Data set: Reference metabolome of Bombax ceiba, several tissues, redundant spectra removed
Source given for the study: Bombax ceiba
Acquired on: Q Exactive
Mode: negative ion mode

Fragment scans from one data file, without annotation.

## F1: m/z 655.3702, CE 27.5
- (655.3698,100%)
- (637.3220,5%)
- (494.3153,5%)
- (493.3139,32%)
- (492.3068,3%)
- (475.3058,5%)
- (447.3123,10%)
- (401.2331,3%)
- (327.2176,17%)
- (283.0247,7%)
- (211.1329,3%)
- (209.1178,8%)
- (165.0912,29%)
- (164.0834,4%)
- (150.0674,6%)
- (149.0599,7%)
- (136.0520,37%)
- (61.9870,5%)

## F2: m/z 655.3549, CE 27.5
- (582.3214,8%)
- (581.3176,43%)
- (564.3104,16%)
- (563.3072,100%)
- (450.2797,5%)
- (449.2754,38%)
- (431.2642,8%)
- (287.2229,39%)
- (113.0232,9%)
- (101.0233,8%)
- (89.0233,4%)
- (87.0075,5%)
- (85.0282,7%)
- (73.0282,5%)
- (72.9918,33%)
- (71.0126,14%)
- (59.0125,8%)

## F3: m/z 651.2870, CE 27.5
- (89.0232,9%)
- (88.9868,100%)
- (60.9918,17%)

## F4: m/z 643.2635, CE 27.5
- (96.9682,19%)
- (96.9589,100%)
- (78.9578,13%)

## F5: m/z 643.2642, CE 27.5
- (197.1175,5%)
- (96.9681,17%)
- (96.9589,100%)
- (78.9578,11%)

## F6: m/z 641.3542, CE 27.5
- (447.2233,5%)
- (212.1369,6%)
- (211.1334,100%)
- (183.1383,7%)

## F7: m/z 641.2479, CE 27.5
- (471.1541,4%)
- (211.1335,11%)
- (96.9681,17%)
- (96.9589,100%)
- (80.9640,4%)
- (79.9560,7%)
- (78.9577,10%)
- (61.9870,15%)

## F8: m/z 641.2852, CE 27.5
- (641.2846,100%)
- (225.0070,22%)
- (206.9965,4%)
- (164.9855,11%)
- (152.9855,8%)
- (148.9903,5%)
- (134.9748,4%)
- (125.0233,3%)
- (122.9745,6%)
- (101.0232,3%)
- (94.9796,14%)
- (87.0076,3%)
- (85.0282,3%)
- (80.9639,65%)
- (79.9560,14%)
- (78.9846,5%)
- (71.0125,8%)
- (61.9870,54%)

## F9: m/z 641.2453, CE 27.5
- (419.1710,8%)
- (210.0844,6%)
- (209.0814,100%)
- (194.0578,28%)
- (191.0706,4%)
- (179.0343,16%)
- (176.0471,9%)
- (161.0236,10%)
- (61.9870,10%)
- (59.0125,88%)

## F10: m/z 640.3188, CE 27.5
- (61.9870,100%)

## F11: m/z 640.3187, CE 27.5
- (61.9870,100%)

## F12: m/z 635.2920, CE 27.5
- (89.0232,8%)
- (88.9868,100%)
- (60.9918,16%)

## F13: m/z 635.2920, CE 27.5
- (89.0232,7%)
- (88.9868,100%)
- (87.0075,4%)
- (60.9918,14%)

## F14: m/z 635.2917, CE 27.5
- (89.0231,15%)
- (88.9868,100%)
- (60.9918,15%)

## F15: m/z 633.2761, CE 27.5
- (89.0232,14%)
- (88.9868,100%)
- (60.9918,16%)

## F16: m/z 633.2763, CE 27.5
- (89.0231,22%)
- (88.9868,100%)
- (60.9918,17%)

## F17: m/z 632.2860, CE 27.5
- (307.0793,5%)
- (306.0763,100%)
- (288.0654,8%)
- (272.0889,16%)
- (254.0784,8%)
- (210.0874,5%)
- (179.0452,7%)
- (160.0065,10%)
- (143.0452,39%)
- (128.0343,28%)
- (99.0552,10%)
- (74.0234,10%)
- (58.0285,5%)

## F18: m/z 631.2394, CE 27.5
- (405.1549,8%)
- (375.1440,12%)
- (357.1340,15%)
- (327.1233,26%)
- (312.1001,11%)
- (297.0761,8%)
- (283.0250,12%)
- (225.0764,60%)
- (210.0525,11%)
- (195.0655,58%)
- (181.0497,37%)
- (180.0419,52%)
- (179.0342,14%)
- (175.0756,7%)
- (166.0263,18%)
- (165.0184,100%)
- (151.0027,8%)
- (137.0234,18%)

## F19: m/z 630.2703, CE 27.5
- (307.0801,6%)
- (306.0765,100%)
- (288.0661,7%)
- (283.0241,8%)
- (272.0890,16%)
- (254.0779,10%)
- (210.0878,8%)
- (179.0453,9%)
- (160.0065,13%)
- (153.0661,4%)
- (143.0452,41%)
- (128.0343,32%)
- (99.0552,9%)
- (86.0235,5%)
- (74.0234,13%)
- (61.9870,7%)
- (58.0285,6%)

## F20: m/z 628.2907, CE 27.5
- (307.0791,9%)
- (306.0765,100%)
- (288.0657,13%)
- (272.0887,32%)
- (254.0780,22%)
- (210.0882,10%)
- (179.0454,15%)
- (177.0332,6%)
- (160.0065,19%)
- (146.0450,6%)
- (143.0453,58%)
- (128.0343,46%)
- (99.0552,17%)
- (86.0234,6%)
- (83.0238,13%)
- (74.0235,19%)
- (61.9871,6%)
- (58.0285,8%)

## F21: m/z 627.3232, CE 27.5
- (627.3232,100%)
- (609.3151,4%)
- (567.3028,9%)
- (405.2506,3%)
- (283.0250,3%)
- (161.0449,2%)
- (113.0233,8%)
- (111.0079,5%)
- (101.0232,20%)
- (99.0074,4%)
- (95.0125,2%)
- (89.0231,3%)
- (85.0282,10%)
- (83.0126,4%)
- (73.0281,8%)
- (71.0125,19%)
- (61.9870,5%)
- (59.0125,37%)

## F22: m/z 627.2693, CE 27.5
- (627.2689,100%)
- (283.0244,6%)
- (225.0070,20%)
- (206.9960,3%)
- (164.9855,10%)
- (152.9854,7%)
- (148.9907,5%)
- (134.9748,5%)
- (125.0235,3%)
- (122.9747,5%)
- (106.9799,3%)
- (101.0232,3%)
- (94.9796,13%)
- (80.9639,58%)
- (79.9561,14%)
- (78.9847,5%)
- (71.0125,7%)
- (61.9870,3%)

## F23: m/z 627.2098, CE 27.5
- (627.2090,100%)
- (596.1867,2%)
- (595.1828,10%)
- (586.1712,2%)
- (572.1568,3%)
- (552.1962,13%)
- (551.1940,41%)
- (540.1668,4%)
- (536.1679,3%)
- (535.1619,3%)
- (508.1826,2%)
- (496.1711,4%)
- (495.1675,18%)
- (493.1538,2%)
- (482.1528,2%)
- (481.1500,8%)
- (452.1480,4%)
- (438.1340,2%)

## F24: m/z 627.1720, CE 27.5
- (627.1718,23%)
- (421.0771,5%)
- (403.0669,25%)
- (325.0347,4%)
- (301.0355,4%)
- (284.0282,8%)
- (283.0248,100%)
- (255.0299,8%)
- (227.0347,5%)
- (80.9639,5%)
- (61.9870,40%)

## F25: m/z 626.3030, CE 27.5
- (61.9870,100%)

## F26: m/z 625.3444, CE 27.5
- (491.2857,8%)
- (449.2769,9%)
- (431.2654,24%)
- (287.2235,8%)
- (283.0247,5%)
- (227.1281,9%)
- (80.9639,5%)
- (78.9577,5%)
- (71.0125,8%)
- (61.9870,100%)
- (59.0126,26%)

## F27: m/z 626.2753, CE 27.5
- (307.0790,6%)
- (306.0765,100%)
- (288.0660,10%)
- (272.0887,27%)
- (254.0779,16%)
- (210.0882,10%)
- (179.0455,11%)
- (177.0330,6%)
- (167.0452,4%)
- (160.0066,18%)
- (146.0448,5%)
- (143.0453,51%)
- (128.0343,39%)
- (99.0552,13%)
- (86.0235,6%)
- (74.0235,16%)
- (58.0284,8%)

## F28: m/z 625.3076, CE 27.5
- (508.2825,5%)
- (507.2807,41%)
- (489.2701,20%)
- (465.2700,40%)
- (448.2639,10%)
- (447.2599,100%)
- (429.2484,21%)
- (303.2177,40%)
- (285.2069,8%)
- (125.0233,7%)
- (113.0234,7%)
- (101.0231,6%)
- (89.0232,4%)
- (87.0074,6%)
- (85.0284,6%)
- (71.0125,17%)
- (59.0125,71%)

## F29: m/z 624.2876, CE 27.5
- (61.9870,100%)

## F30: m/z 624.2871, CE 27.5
- (283.0248,5%)
- (61.9870,100%)
